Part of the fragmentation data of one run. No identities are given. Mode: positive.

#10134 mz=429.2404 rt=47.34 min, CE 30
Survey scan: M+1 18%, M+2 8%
strong (>30%): 50.9278 55.0282 122.9248 182.1851 275.9062 327.0781 361.0186

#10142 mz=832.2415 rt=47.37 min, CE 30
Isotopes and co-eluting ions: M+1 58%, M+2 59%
strong (>30%): 73.0473 91.0579 110.8492 154.0879 167.0556 239.0954 239.7758 285.0110 299.0616 355.0690 356.0738 516.5850

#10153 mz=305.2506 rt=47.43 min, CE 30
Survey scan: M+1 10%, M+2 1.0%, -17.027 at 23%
strong (>30%): 69.0707 111.1174
medium (5-30%): 112.1207 199.1696
weak (<5%): 55.0550 70.0740 71.0499 200.1730

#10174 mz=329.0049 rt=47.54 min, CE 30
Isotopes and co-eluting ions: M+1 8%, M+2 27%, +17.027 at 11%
strong (>30%): 98.9848
medium (5-30%): 159.0418 174.9925 176.9897
weak (<5%): 57.0399 98.8692 116.9952 124.9232 198.9059 273.9056

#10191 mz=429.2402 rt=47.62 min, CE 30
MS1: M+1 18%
strong (>30%): 55.3708 59.3729 60.4228 79.4390 90.5226 91.5948 103.5870 122.9249 151.3195 182.2733 221.7935 251.2584 258.3528 258.4374

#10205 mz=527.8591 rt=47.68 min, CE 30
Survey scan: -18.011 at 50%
strong (>30%): 122.9256 139.9156 166.8654 170.1705 170.8060 253.0898 270.3133 277.1097 297.3054 422.8018 444.5448

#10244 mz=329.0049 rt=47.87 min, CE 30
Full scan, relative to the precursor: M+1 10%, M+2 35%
strong (>30%): 98.9848
medium (5-30%): 159.0422 174.9924 176.9897
weak (<5%): 51.9545 65.0823 116.9955 124.9225 148.0397

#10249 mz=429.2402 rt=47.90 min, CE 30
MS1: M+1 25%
strong (>30%): 65.9981 66.9634 124.9232 139.9148 168.2022 418.3073

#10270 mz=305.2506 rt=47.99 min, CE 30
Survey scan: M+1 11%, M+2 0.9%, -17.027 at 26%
strong (>30%): 69.0707 111.1174
medium (5-30%): 112.1207 199.1696
weak (<5%): 55.0550 70.0740 71.0499 89.0606 200.1729

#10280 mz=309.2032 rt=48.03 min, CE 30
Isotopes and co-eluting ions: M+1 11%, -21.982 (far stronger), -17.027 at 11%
strong (>30%): 59.0861 75.0493 101.0601 122.9254 139.9143 149.0235 309.2047
medium (5-30%): 54.0244

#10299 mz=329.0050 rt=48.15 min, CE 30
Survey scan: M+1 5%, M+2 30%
strong (>30%): 98.9848
medium (5-30%): 159.0417 174.9926 176.9890
weak (<5%): 55.0398 91.0553 97.1012 100.9886 116.9954 143.8338 172.9924 180.8177

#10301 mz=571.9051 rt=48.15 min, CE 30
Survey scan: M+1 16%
strong (>30%): 350.7497 379.8027 402.2559 403.2718 406.7948 424.8040
medium (5-30%): 115.0371 122.8994 191.1195

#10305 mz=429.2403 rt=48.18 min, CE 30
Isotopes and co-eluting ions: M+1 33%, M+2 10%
strong (>30%): 51.0667 55.9017 66.0014 79.0548 104.9226 109.0076 139.0918 139.9150 204.2519 206.0298 254.1904 302.0683 327.0787 412.4190

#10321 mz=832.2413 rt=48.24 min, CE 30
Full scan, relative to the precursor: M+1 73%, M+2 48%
strong (>30%): 91.0581 95.9258 239.0948 275.9368 285.0095 299.0619 339.7362 355.0714 390.0255 510.3856 795.1399

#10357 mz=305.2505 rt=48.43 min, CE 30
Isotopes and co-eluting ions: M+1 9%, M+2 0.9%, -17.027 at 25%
strong (>30%): 69.0706 111.1174
medium (5-30%): 112.1207 199.1696
weak (<5%): 55.0550 70.0741 71.0499 200.1728

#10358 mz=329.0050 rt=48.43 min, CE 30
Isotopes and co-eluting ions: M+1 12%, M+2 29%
strong (>30%): 98.9848
medium (5-30%): 159.0425 174.9926 176.9897
weak (<5%): 53.0253 57.0632 68.0328 116.9953 124.9233 129.0710 196.8762 292.7415

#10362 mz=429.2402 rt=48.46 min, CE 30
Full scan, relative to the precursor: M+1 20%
strong (>30%): 52.0047 86.0153 108.8713 124.8567 124.9232 128.9831 166.0050 190.7988 315.2247 327.0792

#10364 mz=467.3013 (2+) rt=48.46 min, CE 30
strong (>30%): 89.0603 91.5911 98.2371 133.0864 177.1133
medium (5-30%): 67.3432 79.2818 100.7325 102.5750 183.1969 193.8995 213.8775

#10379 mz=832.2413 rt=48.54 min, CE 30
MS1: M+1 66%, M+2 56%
strong (>30%): 91.0578 91.0735 166.9000 167.0559 239.0945 299.0625 320.3306 355.0712 359.0276 437.4274 440.0103 512.5146 513.0312 616.6749

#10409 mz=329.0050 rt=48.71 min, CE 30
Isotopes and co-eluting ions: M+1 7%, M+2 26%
strong (>30%): 98.9848
medium (5-30%): 159.0423 174.9926
weak (<5%): 54.0001 103.0764 105.9391 116.9950 124.9226 176.9894 193.0299 252.9970 260.1160

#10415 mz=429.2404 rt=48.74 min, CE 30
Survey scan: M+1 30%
strong (>30%): 75.8859 80.9429 99.1039 166.9272 227.1158 237.0991 259.8773

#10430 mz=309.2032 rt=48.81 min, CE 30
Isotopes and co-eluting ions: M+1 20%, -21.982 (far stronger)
strong (>30%): 84.0659 90.9774 101.0602 122.9247 139.9149 149.0235 261.8694 309.2047

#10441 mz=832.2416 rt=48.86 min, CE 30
strong (>30%): 58.9595 91.0581 120.8379 134.8401 167.0559 239.0959 285.0097 299.0617 355.0697 488.1123 756.4348
medium (5-30%): 73.0475

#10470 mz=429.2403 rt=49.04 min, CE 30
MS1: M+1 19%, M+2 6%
strong (>30%): 51.4143 59.1679 91.5896 91.5954 125.4596 139.9150 144.1408 217.3411 281.3697 309.8421

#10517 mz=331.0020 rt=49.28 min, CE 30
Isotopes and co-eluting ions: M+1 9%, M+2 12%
strong (>30%): 98.9848
medium (5-30%): 159.0421 174.9926 223.0639
weak (<5%): 110.0612 149.0243 176.9885 225.0424 251.2215

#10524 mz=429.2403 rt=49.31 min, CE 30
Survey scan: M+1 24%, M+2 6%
strong (>30%): 53.0327 122.9253 124.9230 228.8541 247.7766 300.2838 308.2648 327.0773

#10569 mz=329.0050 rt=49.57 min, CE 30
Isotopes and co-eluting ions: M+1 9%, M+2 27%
strong (>30%): 98.9848
medium (5-30%): 159.0422 174.9927
weak (<5%): 75.9733 108.8867 116.9953 124.9225 163.1435 176.9896 182.9707

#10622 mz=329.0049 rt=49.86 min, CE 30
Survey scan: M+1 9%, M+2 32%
strong (>30%): 98.9848
medium (5-30%): 174.9928
weak (<5%): 73.9252 112.9532 116.9951 151.8621 159.0426 176.9897 280.8484

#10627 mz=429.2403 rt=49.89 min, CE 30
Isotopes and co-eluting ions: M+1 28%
strong (>30%): 55.2171 57.1401 59.9991 72.1901 76.8710 90.5437 91.5897 91.5944 241.4074 278.5811 327.0776

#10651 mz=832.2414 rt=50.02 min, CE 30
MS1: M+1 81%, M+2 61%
strong (>30%): 64.9828 73.0475 80.9104 91.0580 167.0558 216.0232 239.0954 276.1314 299.0598 355.0712 359.0294 453.8514 622.7817

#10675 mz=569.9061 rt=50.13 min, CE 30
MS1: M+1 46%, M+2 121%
strong (>30%): 349.2824 365.2204 422.8062 449.6637 545.4926
medium (5-30%): 57.0708

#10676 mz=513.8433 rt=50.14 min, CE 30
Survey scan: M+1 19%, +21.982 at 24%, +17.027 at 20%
strong (>30%): 53.0318 69.9526 134.9308 254.1929

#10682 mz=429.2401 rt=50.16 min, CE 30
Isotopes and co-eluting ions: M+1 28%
strong (>30%): 50.4579 60.1813 91.5890 91.5940 93.8209 98.2686 108.9820 148.5829 166.5907 273.8647

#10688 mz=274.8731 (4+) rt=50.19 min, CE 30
strong (>30%): 122.9251 139.9150
medium (5-30%): 90.9482 91.5925 113.9642 128.9509 130.9797 131.9742 145.9663 146.9617 148.9900 163.9771 165.9925 196.1133

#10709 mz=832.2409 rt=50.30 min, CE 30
strong (>30%): 91.0579 149.0454 149.8550 167.0560 216.2614 239.0945 278.8187 299.0620 355.0715 359.0289 475.5789 650.6566

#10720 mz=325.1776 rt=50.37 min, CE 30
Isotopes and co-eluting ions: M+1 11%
strong (>30%): 106.9617 120.0818 139.9150 181.1394 267.9093

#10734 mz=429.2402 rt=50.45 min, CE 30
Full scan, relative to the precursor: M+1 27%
strong (>30%): 51.7656 51.8857 56.0409 58.3274 58.5199 65.3566 91.5933 138.8073 313.7570 327.0752 393.5531

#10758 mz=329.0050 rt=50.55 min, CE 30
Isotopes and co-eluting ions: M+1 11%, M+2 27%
strong (>30%): 98.9848
medium (5-30%): 159.0422 174.9922 176.9898
weak (<5%): 100.9892 110.0305 116.9949 139.9788 140.1302 172.9594 235.8364

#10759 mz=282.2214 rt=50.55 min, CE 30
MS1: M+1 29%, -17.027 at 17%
strong (>30%): 282.2221
medium (5-30%): 151.0283 201.2247 223.0634 225.0431
weak (<5%): 63.9896 114.8931 149.0233

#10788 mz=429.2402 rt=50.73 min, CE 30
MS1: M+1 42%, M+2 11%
strong (>30%): 218.1278 247.8615 267.8259 296.9680 327.0787

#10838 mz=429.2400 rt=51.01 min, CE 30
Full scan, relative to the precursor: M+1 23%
strong (>30%): 103.9829 195.9955 327.0795 370.6588

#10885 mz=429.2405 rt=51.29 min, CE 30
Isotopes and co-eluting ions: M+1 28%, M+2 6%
strong (>30%): 68.7770 75.1529 89.0387 91.5907 97.6968 98.6197 109.4352 409.3383
medium (5-30%): 57.1087 86.7139

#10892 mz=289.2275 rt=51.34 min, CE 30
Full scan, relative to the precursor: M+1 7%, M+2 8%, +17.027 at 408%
strong (>30%): 69.0707 70.0741 111.1174 112.1207
medium (5-30%): 113.1240
weak (<5%): 53.0031 55.0550 57.0708 71.0499 83.0859 101.0607 115.0750 171.1389 183.1776

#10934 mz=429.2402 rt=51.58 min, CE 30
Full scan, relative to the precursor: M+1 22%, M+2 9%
strong (>30%): 50.2401 65.1901 70.7517 80.9908 83.0666 91.5900 91.5947 119.5435 157.1590 224.4903

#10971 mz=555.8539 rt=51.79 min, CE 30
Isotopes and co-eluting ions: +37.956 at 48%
strong (>30%): 83.9766 85.0689 223.2539 310.3179 422.8021

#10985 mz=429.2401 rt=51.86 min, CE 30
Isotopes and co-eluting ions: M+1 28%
strong (>30%): 61.0787 117.1602 149.1357 182.0893 327.0764

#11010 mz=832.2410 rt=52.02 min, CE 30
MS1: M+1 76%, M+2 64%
strong (>30%): 91.0580 117.1325 118.9764 167.0555 218.0580 240.1001 276.7654 299.0620 344.9788 355.0710

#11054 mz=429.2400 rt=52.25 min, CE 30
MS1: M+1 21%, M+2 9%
strong (>30%): 88.9126 98.9061 103.9985 291.0314 292.2285

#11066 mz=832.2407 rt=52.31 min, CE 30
strong (>30%): 91.0579 161.0501 281.0982 296.8837 299.0612 355.0689 357.9878 393.6769 536.8118
medium (5-30%): 67.0232

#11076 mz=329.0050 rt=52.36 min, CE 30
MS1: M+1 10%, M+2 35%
strong (>30%): 98.9848
medium (5-30%): 159.0422 174.9923
weak (<5%): 57.9520 73.9747 116.9951 132.9437 148.1462 176.9895 262.8310

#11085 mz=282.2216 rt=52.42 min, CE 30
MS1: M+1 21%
strong (>30%): 282.2216
medium (5-30%): 112.8965 139.9153 150.0271 220.8275 223.0625 225.0432
weak (<5%): 56.0461 81.0702

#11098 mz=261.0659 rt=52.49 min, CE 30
strong (>30%): 177.9567
medium (5-30%): 113.9642 135.9459 141.9587 153.9566 158.9744 159.9465 159.9696 179.0005 185.9862 189.9932 202.0166 217.9881 220.0032

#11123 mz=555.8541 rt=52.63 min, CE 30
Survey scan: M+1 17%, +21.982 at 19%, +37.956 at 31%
strong (>30%): 59.0034 141.1089 167.2178 202.7965 409.6985 422.8042

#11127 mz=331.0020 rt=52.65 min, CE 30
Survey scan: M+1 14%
strong (>30%): 98.9847
medium (5-30%): 159.0422 223.0640
weak (<5%): 91.0549 112.8965 129.0155 132.9349 146.0075 166.1546 176.9908 189.0962 253.8054

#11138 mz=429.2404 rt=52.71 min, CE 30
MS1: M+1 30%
strong (>30%): 60.7188 63.2919 64.4497 65.3796 69.8374 86.3630 91.5932 137.6801 214.4563

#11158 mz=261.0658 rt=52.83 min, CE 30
strong (>30%): 177.9567
medium (5-30%): 135.9459 136.9536 141.9589 153.9564 158.9748 159.9468 159.9694 179.0009 189.9932 202.0162 217.9880 220.0033
weak (<5%): 177.9922

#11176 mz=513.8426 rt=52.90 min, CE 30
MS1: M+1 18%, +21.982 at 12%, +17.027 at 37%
strong (>30%): 87.1991 91.5925 111.5872 134.3227 187.8661 225.6102 281.9762 453.6214

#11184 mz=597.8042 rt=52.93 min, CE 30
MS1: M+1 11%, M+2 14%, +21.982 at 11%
strong (>30%): 85.9376 91.0576 347.8766 348.3162 408.4915 472.8152

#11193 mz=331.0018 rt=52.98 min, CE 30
strong (>30%): 98.9848
medium (5-30%): 159.0421 176.9897 223.0639
weak (<5%): 60.9482 120.0530 227.1284 289.9766

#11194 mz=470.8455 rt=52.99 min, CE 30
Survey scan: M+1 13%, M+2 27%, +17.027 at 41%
strong (>30%): 57.0037 91.5896 91.5958 92.4013 101.5499 103.2592 157.2548 181.4291 338.8016

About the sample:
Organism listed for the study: Reticulitermes speratus
Acquired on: Q Exactive
Sample: isolate: QF_MT548; tissue: Queen food; organism: Reticulitermes speratus
Repository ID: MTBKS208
